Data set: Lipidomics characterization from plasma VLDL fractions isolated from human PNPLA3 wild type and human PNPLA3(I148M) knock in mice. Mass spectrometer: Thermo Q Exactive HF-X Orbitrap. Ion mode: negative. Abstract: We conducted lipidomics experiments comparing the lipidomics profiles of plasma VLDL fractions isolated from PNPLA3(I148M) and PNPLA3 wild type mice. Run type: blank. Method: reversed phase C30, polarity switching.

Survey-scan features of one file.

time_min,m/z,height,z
19.71,1012.8750,9.6e4,-
19.71,624.8616,8.7e4,-
19.71,385.1350,7.4e4,-
19.71,569.5387,6.2e4,-
19.72,411.3855,1.1e5,-
19.72,238.9320,1.1e5,-
19.72,597.5718,9.9e4,-
19.72,1965.9358,9.5e4,-
19.72,300.0818,8.7e4,-
19.72,301.5251,8.2e4,-
19.74,763.6066,9.9e4,-
19.75,247.7950,1.0e5,-
19.75,264.9344,9.8e4,-
19.75,300.9761,9.4e4,-
19.75,244.1068,9.2e4,-
19.75,658.8189,7.9e4,-
19.77,259.9361,1.6e5,-
19.77,652.8299,1.1e5,-
19.77,471.9436,1.0e5,-
19.77,365.1354,8.6e4,-
19.78,568.8938,1.0e5,-
19.78,208.0726,8.1e4,-
19.78,404.0952,6.8e4,-
19.80,249.0233,1.6e5,-
19.80,1666.9614,1.2e5,-
19.81,248.8293,1.5e5,-
19.81,713.6217,1.3e5,-
19.81,218.0781,1.3e5,-
19.81,512.4775,1.2e5,-
19.81,446.9066,1.1e5,-
19.81,262.9898,9.7e4,-
19.81,622.6241,9.3e4,-
19.81,835.8132,9.2e4,-
19.81,250.9643,8.8e4,-
19.81,472.9364,8.8e4,-
19.81,374.9074,7.5e4,-
19.83,278.1111,1.3e5,-
19.83,285.9092,1.2e5,-
19.83,386.1304,1.1e5,-
19.83,257.1255,8.1e4,-
